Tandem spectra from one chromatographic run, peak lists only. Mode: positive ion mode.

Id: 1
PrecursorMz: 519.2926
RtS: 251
m_z: [147.1160, 157.1019, 171.1174, 173.1330, 187.1127, 187.1447, 191.1063, 193.1223, 201.1257, 219.1373, 231.1381, 501.3188, 517.2712, 519.2915]
i: [26, 26, 28, 34, 24, 36, 30, 31, 38, 26, 27, 29, 48, 100]

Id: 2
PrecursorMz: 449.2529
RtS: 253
m_z: [105.0705, 123.0806, 133.1006, 149.0957, 173.0980, 173.1296, 179.1055, 183.1169, 201.1267, 205.1230, 257.1541, 405.2293, 447.2358, 449.2491]
i: [34, 28, 41, 44, 35, 43, 28, 30, 33, 33, 35, 27, 53, 100]

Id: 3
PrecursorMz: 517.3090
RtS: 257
m_z: [107.0850, 109.0998, 121.1019, 133.1008, 137.0959, 147.1178, 149.0963, 157.1005, 159.1163, 201.1260, 203.1427, 229.1232, 499.3014, 515.2763]
i: [73, 94, 65, 59, 59, 63, 79, 62, 86, 58, 58, 65, 86, 100]

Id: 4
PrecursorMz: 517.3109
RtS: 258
m_z: [121.1009, 133.1005, 147.1159, 159.1164, 171.1179, 185.1311, 187.1493, 209.1282, 213.1256, 219.1394, 459.2355, 499.2943, 515.2943, 517.3080]
i: [44, 34, 28, 37, 30, 31, 29, 30, 31, 32, 38, 30, 42, 100]

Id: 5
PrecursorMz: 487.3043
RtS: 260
m_z: [105.0710, 119.0861, 135.0802, 135.1162, 147.1156, 165.0910, 173.1335, 175.1092, 185.1313, 189.1285, 197.1328, 215.1443, 469.2923, 487.3092]
i: [53, 72, 52, 59, 59, 53, 64, 59, 53, 67, 52, 68, 53, 100]

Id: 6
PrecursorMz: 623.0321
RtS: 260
m_z: [289.9427, 331.9526, 351.9597, 393.9696, 413.9762, 415.9713, 455.9859, 475.9928, 477.9900, 540.0055, 541.0086, 558.0173, 621.3212, 623.0305]
i: [8, 15, 10, 23, 17, 14, 21, 27, 43, 100, 15, 32, 7, 88]

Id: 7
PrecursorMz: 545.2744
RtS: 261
m_z: [147.1177, 153.0544, 161.0946, 167.0728, 171.1182, 183.1033, 185.1280, 197.1314, 317.0680, 359.1466, 527.2648, 529.2784, 543.2697, 545.2781]
i: [27, 36, 28, 29, 32, 38, 25, 29, 37, 29, 30, 27, 34, 100]

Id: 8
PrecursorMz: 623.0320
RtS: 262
m_z: [291.9398, 331.9545, 351.9589, 393.9697, 413.9763, 415.9706, 455.9894, 457.9846, 475.9946, 477.9904, 540.0060, 541.0075, 558.0162, 623.0319]
i: [6, 12, 10, 22, 13, 13, 22, 7, 24, 38, 100, 14, 32, 88]

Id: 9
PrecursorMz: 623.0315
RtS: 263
m_z: [289.9441, 331.9539, 351.9619, 393.9701, 413.9765, 415.9725, 455.9893, 457.9850, 475.9938, 477.9899, 540.0057, 541.0074, 558.0176, 623.0317]
i: [7, 16, 9, 25, 16, 18, 22, 7, 24, 36, 100, 12, 33, 86]

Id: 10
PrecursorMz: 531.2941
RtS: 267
m_z: [109.0659, 119.0848, 135.0796, 151.0765, 161.0968, 165.0925, 177.1271, 191.1052, 229.1230, 513.2462, 513.2886, 529.2471, 529.2946, 531.2886]
i: [29, 28, 28, 28, 25, 33, 36, 29, 26, 25, 50, 40, 44, 100]

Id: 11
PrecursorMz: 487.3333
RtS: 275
m_z: [107.0857, 133.1019, 145.1017, 147.1172, 159.1169, 173.1328, 175.1116, 180.0658, 187.1474, 189.1275, 189.1633, 199.1481, 201.1641, 469.3294]
i: [67, 83, 74, 61, 77, 100, 65, 76, 90, 71, 61, 61, 60, 64]

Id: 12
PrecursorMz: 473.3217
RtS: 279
m_z: [107.0873, 119.0866, 135.0806, 135.1154, 145.1013, 147.1171, 161.1304, 175.1110, 185.1339, 187.1486, 189.1636, 191.1062, 211.1464, 427.2916]
i: [100, 73, 75, 84, 76, 91, 90, 90, 70, 87, 72, 66, 70, 77]

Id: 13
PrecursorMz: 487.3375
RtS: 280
m_z: [109.1019, 119.0854, 135.1166, 145.0994, 161.1305, 173.0963, 173.1333, 187.1109, 189.1646, 217.1580, 235.1678, 469.3298, 485.2823, 487.3408]
i: [21, 20, 19, 25, 22, 24, 23, 19, 19, 17, 19, 26, 23, 100]

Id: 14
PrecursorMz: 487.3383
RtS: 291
m_z: [107.0861, 109.1003, 119.0838, 121.0999, 131.0861, 133.0995, 147.1154, 149.0980, 161.0957, 189.1630, 241.1589, 469.3287, 485.3252, 487.3378]
i: [63, 100, 69, 84, 60, 76, 59, 62, 57, 75, 57, 70, 76, 67]

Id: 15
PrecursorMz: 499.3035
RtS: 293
m_z: [107.0840, 133.1018, 149.1309, 159.1143, 171.1186, 173.1315, 175.1127, 175.1464, 189.1271, 189.1635, 483.3079, 484.3117, 497.2881, 499.3014]
i: [53, 59, 51, 57, 45, 60, 71, 59, 53, 63, 100, 51, 70, 94]

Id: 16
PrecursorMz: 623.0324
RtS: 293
m_z: [289.9406, 331.9530, 351.9590, 393.9697, 413.9757, 415.9730, 455.9865, 457.9815, 475.9934, 477.9884, 540.0056, 541.0063, 558.0167, 623.0306]
i: [6, 11, 10, 24, 18, 13, 20, 8, 21, 38, 100, 11, 36, 99]

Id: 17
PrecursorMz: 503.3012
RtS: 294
m_z: [133.1010, 147.1163, 149.0971, 159.1157, 161.1320, 175.1113, 175.1452, 189.1266, 189.1615, 203.1049, 483.3118, 501.2809, 501.3203, 503.3048]
i: [57, 47, 40, 51, 42, 37, 43, 38, 55, 57, 38, 44, 56, 100]

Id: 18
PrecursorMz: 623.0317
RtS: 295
m_z: [331.9536, 351.9607, 353.9562, 393.9701, 413.9771, 415.9712, 455.9865, 457.9847, 475.9927, 477.9914, 540.0062, 541.0087, 558.0167, 623.0323]
i: [13, 7, 6, 24, 15, 12, 21, 8, 22, 37, 99, 12, 37, 100]

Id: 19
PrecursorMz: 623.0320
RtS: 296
m_z: [289.9425, 331.9527, 351.9609, 353.9549, 393.9710, 413.9753, 415.9718, 455.9857, 475.9912, 477.9888, 540.0060, 541.0063, 558.0159, 623.0305]
i: [6, 13, 8, 6, 26, 14, 15, 20, 24, 37, 100, 12, 32, 99]

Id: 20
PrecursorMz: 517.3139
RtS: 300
m_z: [105.0702, 109.1008, 135.1169, 149.0970, 159.1180, 161.0960, 185.1323, 197.1290, 435.2905, 453.2965, 481.2982, 499.3048, 515.3271, 517.3087]
i: [38, 45, 36, 55, 50, 32, 31, 31, 36, 39, 32, 48, 39, 100]

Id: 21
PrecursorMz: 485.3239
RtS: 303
m_z: [109.1005, 133.1017, 145.1013, 149.0956, 159.1158, 161.1305, 173.1329, 175.1105, 183.1142, 187.1490, 199.1454, 203.1053, 467.3154, 485.3300]
i: [47, 58, 51, 47, 42, 41, 50, 43, 41, 41, 44, 66, 50, 100]

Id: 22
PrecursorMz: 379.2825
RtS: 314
m_z: [105.0711, 107.0827, 119.0868, 125.0965, 142.0532, 145.0995, 175.1488, 199.1105, 227.1813, 249.1240, 361.2641, 377.2236, 377.2645, 379.2789]
i: [7, 7, 8, 8, 6, 9, 6, 7, 10, 10, 11, 8, 6, 100]

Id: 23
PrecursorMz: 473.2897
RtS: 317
m_z: [95.0863, 107.0853, 109.1029, 133.0998, 135.0439, 135.1176, 145.1014, 147.1158, 149.1326, 159.1156, 161.1327, 187.1477, 189.1634, 429.3334]
i: [55, 54, 78, 88, 100, 55, 78, 77, 61, 52, 72, 52, 76, 53]

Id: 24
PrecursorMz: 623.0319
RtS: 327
m_z: [240.1727, 331.9511, 351.9599, 393.9684, 413.9783, 415.9687, 455.9869, 475.9918, 477.9888, 540.0047, 541.0063, 558.0150, 562.2613, 623.0298]
i: [9, 11, 7, 22, 11, 14, 18, 18, 40, 90, 12, 32, 10, 100]

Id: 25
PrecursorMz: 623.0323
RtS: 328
m_z: [289.9453, 331.9523, 351.9609, 373.9634, 393.9698, 413.9757, 415.9708, 455.9860, 475.9942, 477.9888, 540.0050, 541.0075, 558.0157, 623.0312]
i: [7, 10, 8, 6, 23, 15, 16, 19, 22, 42, 100, 10, 35, 100]

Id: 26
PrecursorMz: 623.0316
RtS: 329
m_z: [289.9416, 331.9541, 333.9485, 351.9593, 393.9708, 413.9777, 415.9721, 455.9873, 475.9956, 477.9884, 540.0063, 541.0098, 558.0162, 623.0322]
i: [7, 12, 6, 10, 28, 14, 13, 20, 25, 36, 100, 13, 35, 89]

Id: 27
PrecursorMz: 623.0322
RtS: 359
m_z: [269.9376, 289.9446, 331.9524, 351.9614, 393.9709, 413.9769, 415.9733, 455.9877, 475.9943, 477.9891, 540.0063, 541.0103, 558.0149, 623.0320]
i: [6, 7, 11, 12, 26, 17, 16, 23, 25, 40, 100, 12, 32, 84]

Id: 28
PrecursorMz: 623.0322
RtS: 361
m_z: [289.9417, 331.9543, 351.9610, 353.9600, 393.9701, 413.9771, 415.9734, 455.9872, 475.9952, 477.9900, 540.0068, 541.0090, 558.0163, 623.0318]
i: [7, 12, 9, 6, 21, 15, 17, 19, 20, 41, 100, 12, 34, 88]

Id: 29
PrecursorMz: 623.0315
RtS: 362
m_z: [289.9438, 331.9523, 351.9615, 393.9703, 413.9776, 415.9716, 455.9878, 475.9929, 477.9894, 540.0057, 541.0081, 558.0165, 607.2554, 623.0311]
i: [11, 10, 9, 19, 14, 14, 17, 21, 40, 100, 15, 34, 8, 83]

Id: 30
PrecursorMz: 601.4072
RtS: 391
m_z: [133.1013, 135.1161, 147.1203, 177.1586, 191.1426, 197.0856, 199.1425, 233.1487, 249.1470, 319.2199, 555.2538, 599.3755, 599.4132, 601.4055]
i: [10, 15, 12, 11, 10, 9, 10, 11, 13, 17, 19, 10, 14, 100]

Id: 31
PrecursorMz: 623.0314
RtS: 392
m_z: [289.9443, 331.9532, 351.9618, 393.9702, 413.9781, 415.9729, 455.9887, 457.9831, 475.9949, 477.9897, 540.0074, 541.0103, 558.0177, 623.0336]
i: [7, 13, 11, 27, 18, 21, 22, 8, 24, 41, 100, 11, 34, 88]

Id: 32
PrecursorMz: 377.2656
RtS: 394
m_z: [157.0998, 195.1180, 207.1161, 209.1320, 211.1501, 222.1396, 223.1491, 235.1477, 236.1557, 249.1637, 250.1693, 251.1789, 375.3051, 377.2655]
i: [28, 12, 15, 21, 14, 14, 16, 51, 13, 53, 47, 16, 37, 100]

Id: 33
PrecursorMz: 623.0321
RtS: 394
m_z: [289.9431, 331.9533, 351.9595, 393.9716, 413.9772, 415.9738, 455.9891, 457.9838, 475.9923, 477.9895, 540.0054, 541.0094, 558.0164, 623.0327]
i: [6, 11, 7, 20, 13, 14, 22, 6, 24, 38, 94, 13, 34, 100]

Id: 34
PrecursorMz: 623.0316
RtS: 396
m_z: [191.1065, 331.9550, 351.9594, 393.9701, 413.9776, 415.9708, 455.9897, 457.9827, 475.9946, 477.9883, 540.0057, 541.0095, 558.0168, 623.0327]
i: [9, 10, 6, 22, 18, 16, 15, 9, 22, 38, 100, 12, 32, 97]

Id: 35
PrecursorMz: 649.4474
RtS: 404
m_z: [133.0999, 145.0994, 151.0737, 184.0727, 195.1387, 199.1415, 203.1418, 207.1409, 225.0723, 307.1468, 467.3771, 646.4339, 647.4323, 649.4491]
i: [6, 9, 9, 6, 6, 7, 6, 9, 6, 6, 7, 8, 12, 100]

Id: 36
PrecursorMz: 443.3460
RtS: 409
m_z: [109.1012, 119.0837, 121.1005, 135.1167, 147.1138, 159.1151, 161.1328, 173.1322, 181.1250, 187.1478, 189.1624, 191.1807, 199.1460, 217.1974]
i: [65, 71, 84, 91, 78, 71, 88, 70, 76, 76, 100, 70, 66, 71]

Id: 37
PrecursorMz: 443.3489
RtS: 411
m_z: [109.1013, 135.1172, 147.1163, 157.1013, 159.1151, 161.1305, 173.1312, 175.1099, 185.1327, 187.1479, 189.1632, 191.1052, 425.3416, 443.3473]
i: [13, 13, 16, 22, 16, 14, 15, 15, 15, 13, 13, 12, 15, 100]

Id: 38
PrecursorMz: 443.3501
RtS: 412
m_z: [109.1001, 133.1011, 135.1174, 157.1018, 159.1154, 161.1311, 163.1474, 175.1111, 189.1620, 269.1906, 285.1858, 315.2300, 425.3376, 443.3457]
i: [17, 20, 17, 21, 25, 19, 18, 26, 16, 15, 14, 16, 23, 100]

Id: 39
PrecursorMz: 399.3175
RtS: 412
m_z: [95.0845, 97.0708, 109.1032, 123.1138, 133.0985, 135.0836, 135.1143, 136.0853, 165.0863, 175.1093, 187.1412, 191.1790, 195.1349, 215.1832]
i: [63, 78, 91, 61, 65, 57, 74, 47, 100, 56, 61, 75, 62, 56]

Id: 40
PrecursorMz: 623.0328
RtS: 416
m_z: [289.9443, 331.9539, 351.9573, 393.9707, 413.9753, 415.9731, 455.9858, 475.9927, 477.9876, 540.0056, 541.0089, 547.2285, 558.0157, 623.0317]
i: [8, 10, 7, 21, 18, 14, 16, 24, 43, 97, 13, 10, 31, 100]

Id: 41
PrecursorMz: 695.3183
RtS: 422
m_z: [107.0874, 111.0791, 139.1109, 149.1312, 161.0978, 189.1604, 203.1765, 286.1792, 635.2893, 636.2921, 637.2938, 693.4011, 693.4681, 693.5158]
i: [8, 8, 8, 9, 11, 11, 8, 10, 100, 45, 18, 14, 17, 10]

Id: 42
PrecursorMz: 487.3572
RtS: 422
m_z: [109.1049, 119.0845, 121.1005, 147.1161, 189.1598, 191.1787, 197.1266, 201.1640, 203.1438, 203.1814, 211.1527, 217.1563, 223.1723, 487.3559]
i: [12, 14, 18, 13, 14, 13, 12, 10, 9, 12, 11, 11, 13, 100]

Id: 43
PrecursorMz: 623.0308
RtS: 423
m_z: [289.9430, 331.9551, 351.9602, 393.9709, 413.9748, 415.9722, 455.9874, 475.9945, 477.9880, 540.0058, 541.0126, 558.0165, 559.0191, 623.0317]
i: [6, 10, 6, 18, 12, 15, 18, 21, 35, 95, 8, 32, 5, 100]

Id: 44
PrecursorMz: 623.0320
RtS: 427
m_z: [289.9421, 331.9548, 351.9599, 393.9708, 413.9747, 415.9711, 455.9867, 457.9804, 475.9925, 477.9885, 540.0059, 541.0047, 558.0145, 623.0319]
i: [7, 9, 9, 19, 15, 14, 16, 7, 23, 37, 100, 11, 30, 93]

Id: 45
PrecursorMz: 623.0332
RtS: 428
m_z: [289.9409, 331.9526, 333.9494, 393.9709, 413.9756, 415.9739, 455.9856, 457.9830, 475.9930, 477.9882, 540.0051, 541.0098, 558.0150, 623.0297]
i: [8, 15, 7, 23, 15, 18, 23, 8, 26, 43, 100, 13, 32, 93]

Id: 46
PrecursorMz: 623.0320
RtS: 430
m_z: [269.9370, 331.9571, 351.9574, 393.9696, 413.9750, 415.9695, 455.9860, 457.9840, 475.9916, 477.9895, 540.0049, 541.0098, 558.0159, 623.0323]
i: [7, 10, 10, 17, 12, 14, 22, 9, 24, 46, 98, 12, 35, 100]

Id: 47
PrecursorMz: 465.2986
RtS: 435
m_z: [95.0850, 119.0843, 121.0990, 135.0806, 136.1201, 143.0828, 147.1174, 203.1782, 205.1919, 233.1543, 241.1245, 261.1533, 449.3090, 465.2964]
i: [10, 16, 12, 14, 9, 9, 11, 11, 17, 10, 9, 10, 11, 100]

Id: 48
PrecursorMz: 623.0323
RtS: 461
m_z: [289.9439, 331.9530, 351.9584, 393.9688, 413.9788, 415.9736, 455.9890, 457.9831, 475.9949, 477.9896, 540.0065, 541.0092, 558.0168, 623.0329]
i: [8, 13, 7, 22, 16, 14, 19, 7, 19, 37, 100, 12, 37, 94]

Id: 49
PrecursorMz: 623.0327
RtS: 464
m_z: [289.9450, 331.9531, 351.9598, 393.9686, 413.9742, 415.9729, 455.9863, 457.9814, 475.9927, 477.9877, 540.0065, 541.0084, 558.0162, 623.0317]
i: [6, 12, 12, 24, 14, 15, 22, 7, 24, 37, 100, 14, 39, 100]

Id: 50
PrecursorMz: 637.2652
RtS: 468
m_z: [477.2276, 491.2068, 492.2074, 506.2615, 533.2549, 534.2584, 550.2549, 551.2603, 552.2684, 575.2599, 577.2396, 578.2518, 635.2841, 637.2697]
i: [16, 61, 19, 9, 15, 11, 98, 30, 9, 17, 15, 9, 100, 53]

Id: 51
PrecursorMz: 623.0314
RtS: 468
m_z: [331.9529, 351.9618, 393.9714, 413.9757, 415.9721, 455.9874, 457.9821, 475.9932, 477.9907, 503.2425, 540.0056, 541.0061, 558.0146, 623.0299]
i: [12, 10, 24, 12, 13, 19, 8, 22, 36, 17, 98, 10, 36, 100]

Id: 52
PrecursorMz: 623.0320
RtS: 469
m_z: [331.9528, 333.9488, 351.9647, 393.9706, 413.9765, 415.9705, 455.9875, 457.9803, 475.9914, 477.9893, 540.0059, 541.0084, 558.0172, 623.0328]
i: [14, 7, 7, 26, 16, 16, 23, 8, 25, 45, 97, 12, 37, 100]

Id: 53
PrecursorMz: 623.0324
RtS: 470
m_z: [289.9416, 331.9528, 351.9612, 393.9713, 413.9751, 415.9748, 455.9855, 457.9847, 475.9937, 477.9894, 540.0054, 541.0087, 558.0181, 623.0305]
i: [7, 12, 8, 21, 13, 10, 17, 7, 19, 37, 100, 12, 29, 83]

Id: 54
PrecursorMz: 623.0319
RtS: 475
m_z: [331.9545, 351.9597, 353.9544, 393.9690, 413.9771, 415.9722, 455.9861, 475.9937, 477.9885, 540.0058, 541.0063, 545.2533, 558.0162, 623.0311]
i: [12, 9, 7, 17, 14, 9, 19, 23, 34, 100, 9, 12, 32, 90]

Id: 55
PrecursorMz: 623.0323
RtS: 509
m_z: [289.9406, 290.9270, 331.9521, 351.9578, 393.9706, 413.9774, 415.9729, 455.9862, 475.9934, 477.9879, 540.0060, 541.0096, 558.0168, 623.0311]
i: [7, 7, 11, 8, 18, 16, 16, 20, 17, 36, 97, 11, 29, 100]

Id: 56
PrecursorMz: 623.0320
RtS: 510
m_z: [287.9481, 289.9417, 331.9532, 351.9617, 393.9695, 413.9780, 415.9745, 455.9879, 475.9923, 477.9869, 540.0066, 541.0095, 558.0168, 623.0315]
i: [8, 8, 15, 8, 23, 18, 13, 16, 24, 40, 97, 13, 40, 100]

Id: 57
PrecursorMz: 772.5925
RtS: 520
m_z: [119.0860, 184.0754, 233.1575, 264.2627, 274.2715, 280.2617, 292.2646, 300.2923, 308.2579, 310.2750, 334.1652, 574.5208, 592.5251, 714.4898]
i: [21, 43, 21, 28, 69, 46, 100, 24, 33, 22, 73, 26, 24, 21]

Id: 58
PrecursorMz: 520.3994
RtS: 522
m_z: [149.0953, 181.1212, 190.1210, 191.1050, 208.1309, 209.1157, 232.1344, 250.1440, 251.1466, 278.1382, 296.1488, 408.2731, 505.3643, 520.3997]
i: [12, 6, 9, 26, 6, 7, 17, 100, 14, 25, 19, 11, 28, 35]

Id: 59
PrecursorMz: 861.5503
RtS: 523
m_z: [163.1124, 219.1751, 415.1747, 416.1786, 471.2377, 472.2407, 527.3007, 528.3062, 563.2287, 564.2308, 581.2369, 619.2890, 675.3516, 731.4182]
i: [12, 7, 100, 24, 80, 19, 78, 24, 21, 7, 14, 14, 12, 8]

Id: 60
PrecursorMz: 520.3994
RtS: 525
m_z: [149.0956, 163.1136, 190.1220, 191.1065, 208.1344, 209.1145, 232.1341, 250.1437, 251.1479, 278.1376, 279.1411, 296.1484, 408.2715, 520.3987]
i: [13, 7, 14, 29, 4, 8, 16, 100, 14, 22, 4, 23, 11, 16]

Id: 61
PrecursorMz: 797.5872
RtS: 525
m_z: [132.1057, 187.1468, 199.1500, 270.1514, 288.1596, 306.1714, 316.1537, 332.1432, 334.1633, 335.1679, 352.1742, 353.1768, 408.2415, 797.5800]
i: [11, 11, 13, 14, 21, 24, 19, 11, 100, 22, 81, 16, 13, 23]

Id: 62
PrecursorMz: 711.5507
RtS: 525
m_z: [135.1198, 149.1308, 189.1617, 244.1310, 251.0930, 262.1447, 280.1519, 290.1406, 306.1310, 308.1479, 309.1491, 382.2229, 423.3603, 610.4633]
i: [9, 8, 10, 14, 14, 17, 11, 13, 13, 100, 16, 13, 12, 11]

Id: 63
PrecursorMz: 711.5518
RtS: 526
m_z: [216.1385, 234.1472, 244.1339, 251.0912, 262.1450, 280.1524, 290.1378, 306.1313, 308.1487, 309.1532, 326.1603, 382.2219, 423.3592, 610.4657]
i: [8, 9, 14, 14, 17, 8, 24, 8, 100, 18, 10, 11, 8, 9]

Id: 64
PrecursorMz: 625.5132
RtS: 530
m_z: [175.1483, 189.1637, 217.1588, 235.1667, 264.1233, 282.1278, 393.9685, 475.9967, 477.9905, 540.0061, 541.0125, 558.0176, 622.0287, 623.0306]
i: [5, 12, 4, 3, 9, 3, 6, 4, 7, 16, 6, 7, 100, 37]

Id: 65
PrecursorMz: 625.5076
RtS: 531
m_z: [135.1160, 175.1491, 189.1632, 217.1582, 235.1692, 264.1232, 271.2035, 393.9736, 475.9910, 477.9882, 540.0044, 558.0190, 622.0286, 623.0311]
i: [5, 8, 19, 9, 8, 9, 7, 6, 5, 9, 18, 5, 100, 33]

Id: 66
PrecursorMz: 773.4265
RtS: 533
m_z: [145.0999, 151.1126, 184.0721, 199.1458, 345.2115, 423.3605, 533.2515, 534.2633, 592.2673, 593.2729, 594.2776, 770.5341, 771.5062, 773.4240]
i: [8, 10, 16, 6, 6, 8, 33, 11, 37, 100, 29, 8, 6, 50]

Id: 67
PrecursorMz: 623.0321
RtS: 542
m_z: [291.9391, 331.9539, 351.9581, 393.9694, 413.9760, 415.9715, 455.9875, 457.9875, 475.9938, 477.9915, 540.0070, 541.0109, 558.0164, 623.0311]
i: [9, 15, 8, 26, 20, 12, 21, 8, 29, 42, 100, 13, 38, 91]

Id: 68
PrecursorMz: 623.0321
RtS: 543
m_z: [331.9540, 351.9630, 393.9717, 395.9720, 413.9778, 415.9747, 455.9877, 475.9904, 477.9912, 540.0057, 541.0089, 558.0148, 621.4373, 623.0319]
i: [11, 8, 21, 7, 14, 14, 18, 24, 40, 100, 11, 35, 7, 100]

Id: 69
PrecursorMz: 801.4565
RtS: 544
m_z: [121.1007, 175.1518, 277.1797, 472.1481, 473.1497, 492.1765, 493.1860, 533.2536, 534.2546, 592.2668, 593.2739, 594.2773, 595.2774, 801.4598]
i: [3, 2, 3, 8, 4, 19, 5, 48, 16, 44, 100, 36, 7, 46]

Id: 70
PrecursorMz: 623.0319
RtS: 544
m_z: [289.9425, 329.9565, 331.9545, 351.9565, 393.9682, 413.9785, 415.9688, 455.9862, 475.9935, 477.9882, 540.0062, 541.0112, 558.0157, 623.0310]
i: [6, 6, 14, 11, 22, 9, 12, 17, 18, 41, 100, 10, 38, 82]

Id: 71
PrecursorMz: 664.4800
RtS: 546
m_z: [123.0795, 131.0863, 135.1201, 189.1264, 189.1622, 195.0980, 409.3425, 411.3623, 440.2263, 552.3571, 622.0310, 661.5059, 662.5009, 664.4783]
i: [20, 20, 16, 21, 22, 16, 16, 20, 28, 27, 26, 17, 61, 100]

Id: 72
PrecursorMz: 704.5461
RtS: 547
m_z: [111.0413, 125.0626, 163.1133, 181.1216, 182.1259, 203.1063, 306.1336, 324.1439, 370.1498, 482.2774, 594.4035, 595.3943, 701.5015, 702.5096]
i: [9, 10, 13, 100, 15, 11, 14, 9, 11, 23, 31, 12, 15, 10]

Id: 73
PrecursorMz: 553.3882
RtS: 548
m_z: [159.1158, 189.1659, 195.1065, 244.0696, 269.0815, 287.0920, 288.0938, 289.0994, 301.1108, 535.3829, 536.3823, 550.6295, 551.6307, 553.3879]
i: [2, 2, 2, 2, 7, 100, 16, 3, 3, 6, 5, 25, 12, 77]

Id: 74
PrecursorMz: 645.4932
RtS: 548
m_z: [177.0878, 178.0896, 181.1225, 190.1227, 193.1193, 265.1764, 286.1425, 309.2027, 337.2355, 378.2285, 395.3693, 469.3488, 643.4977, 645.4992]
i: [100, 7, 7, 15, 44, 20, 15, 23, 13, 10, 7, 9, 10, 11]

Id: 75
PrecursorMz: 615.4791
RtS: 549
m_z: [95.0499, 132.1004, 177.0887, 178.0900, 193.1193, 194.1210, 195.0686, 223.0580, 304.1212, 309.2057, 337.2331, 469.3472, 498.3913, 613.4361]
i: [4, 5, 100, 11, 30, 5, 6, 5, 4, 14, 20, 7, 4, 5]

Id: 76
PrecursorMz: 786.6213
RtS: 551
m_z: [137.0588, 165.0905, 166.0947, 184.0733, 203.1077, 249.1842, 277.1801, 278.1825, 295.1917, 427.3537, 429.3696, 687.5322, 705.5450, 706.5468]
i: [8, 100, 14, 11, 11, 9, 45, 8, 9, 10, 13, 9, 36, 20]

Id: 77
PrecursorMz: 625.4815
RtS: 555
m_z: [111.0434, 163.1127, 177.1274, 181.1215, 183.1378, 231.1016, 273.1855, 283.1653, 301.1794, 302.1846, 477.9875, 540.0043, 622.0287, 623.0317]
i: [10, 10, 7, 59, 20, 14, 8, 6, 40, 8, 8, 12, 100, 33]

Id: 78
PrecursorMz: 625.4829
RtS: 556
m_z: [111.0450, 181.1207, 183.1373, 301.1794, 411.3601, 437.3412, 438.3442, 455.9899, 475.9947, 540.0040, 541.0139, 558.0189, 622.0298, 623.0311]
i: [5, 10, 7, 10, 4, 67, 19, 5, 6, 18, 5, 5, 100, 38]

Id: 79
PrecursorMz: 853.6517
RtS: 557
m_z: [260.1625, 288.1579, 295.1164, 306.1720, 316.1554, 317.1645, 332.1474, 334.1652, 335.1677, 350.1615, 352.1758, 353.1798, 464.3021, 853.6459]
i: [13, 19, 9, 26, 16, 8, 20, 96, 23, 13, 100, 21, 11, 27]

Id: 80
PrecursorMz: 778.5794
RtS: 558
m_z: [129.0752, 133.0995, 161.0932, 161.1302, 166.0950, 177.1278, 181.1289, 184.0728, 201.1570, 275.2726, 411.3602, 423.3609, 504.2904, 778.5773]
i: [4, 7, 5, 5, 6, 5, 7, 5, 4, 4, 5, 4, 5, 100]

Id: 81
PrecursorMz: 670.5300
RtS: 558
m_z: [123.0802, 153.0874, 169.0854, 181.0515, 189.1631, 195.0652, 209.1529, 213.0760, 235.0606, 253.0747, 570.4902, 667.4908, 668.5336, 668.5719]
i: [7, 7, 9, 14, 9, 11, 12, 100, 9, 12, 8, 8, 7, 10]

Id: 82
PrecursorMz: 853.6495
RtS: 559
m_z: [260.1652, 270.1484, 288.1584, 306.1704, 316.1532, 332.1459, 334.1650, 335.1693, 350.1609, 352.1756, 353.1804, 426.2463, 464.2997, 853.6434]
i: [8, 7, 17, 34, 26, 11, 100, 23, 7, 93, 20, 7, 8, 20]

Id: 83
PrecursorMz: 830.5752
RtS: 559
m_z: [165.0905, 288.1596, 306.1696, 334.1654, 352.1739, 353.1721, 593.2725, 594.2787, 658.4261, 659.4451, 770.5583, 771.5529, 828.5700, 830.5754]
i: [6, 8, 11, 18, 17, 9, 7, 6, 8, 6, 19, 9, 9, 100]

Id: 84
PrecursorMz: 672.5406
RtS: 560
m_z: [135.1139, 165.0879, 167.0708, 181.1234, 185.0858, 189.1643, 193.0506, 195.0659, 211.0628, 213.0753, 214.0802, 253.0697, 253.1463, 271.0789]
i: [5, 5, 8, 11, 8, 7, 24, 13, 14, 100, 14, 6, 6, 5]

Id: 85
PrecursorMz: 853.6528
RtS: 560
m_z: [254.0996, 288.1599, 306.1695, 316.1558, 332.1550, 334.1653, 335.1706, 350.1614, 352.1759, 353.1789, 426.2491, 464.2944, 538.3742, 853.6519]
i: [9, 11, 11, 15, 14, 100, 13, 13, 72, 10, 21, 12, 22, 21]

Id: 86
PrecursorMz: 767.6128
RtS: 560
m_z: [234.1501, 275.1606, 277.1771, 290.1375, 306.1368, 308.1496, 309.1516, 326.1584, 350.1942, 382.2216, 411.3636, 424.2710, 554.4014, 666.5288]
i: [9, 12, 27, 17, 10, 100, 22, 11, 10, 28, 11, 24, 16, 38]

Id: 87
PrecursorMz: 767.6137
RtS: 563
m_z: [216.1360, 244.1340, 251.0939, 262.1412, 266.1347, 280.1544, 290.1369, 306.1318, 308.1500, 309.1529, 326.1600, 411.3649, 438.2897, 767.6183]
i: [4, 9, 7, 16, 5, 9, 12, 12, 100, 27, 9, 6, 5, 8]

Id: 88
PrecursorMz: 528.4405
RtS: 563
m_z: [95.0836, 109.1031, 149.0965, 149.1334, 151.1100, 163.1114, 163.1449, 177.1265, 189.1666, 205.1607, 205.1953, 219.1726, 219.2072, 423.3575]
i: [14, 26, 100, 28, 16, 18, 31, 28, 19, 27, 17, 27, 43, 37]

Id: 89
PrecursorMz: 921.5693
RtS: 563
m_z: [551.2634, 552.2701, 593.2433, 593.2651, 625.2646, 626.2669, 642.2661, 643.2751, 644.2739, 901.5482, 902.5508, 903.5555, 919.5593, 921.5735]
i: [22, 21, 14, 14, 100, 37, 20, 56, 22, 20, 15, 13, 28, 23]

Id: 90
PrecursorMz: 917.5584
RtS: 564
m_z: [520.2458, 551.2650, 552.2672, 591.2597, 593.2773, 605.2402, 607.2534, 625.2647, 639.2814, 640.2795, 643.2742, 901.5463, 902.5604, 917.5663]
i: [22, 100, 42, 38, 45, 25, 18, 58, 56, 20, 28, 43, 19, 47]

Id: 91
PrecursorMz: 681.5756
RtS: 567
m_z: [190.1222, 192.1391, 216.1043, 225.0747, 236.1319, 262.1068, 263.1112, 264.1235, 265.1272, 280.1181, 281.1212, 282.1326, 283.1326, 523.3790]
i: [8, 21, 9, 8, 13, 66, 17, 100, 11, 46, 10, 31, 7, 10]

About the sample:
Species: Atta texana
MS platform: maXis
Material: fungus garden
Setting: fungus garden layer C
Extract: dichloromethane-methanol (2:1)
Method: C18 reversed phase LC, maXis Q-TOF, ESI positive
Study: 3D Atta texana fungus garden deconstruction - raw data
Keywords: Atta texana, Fungus-growing Atta texana
Repository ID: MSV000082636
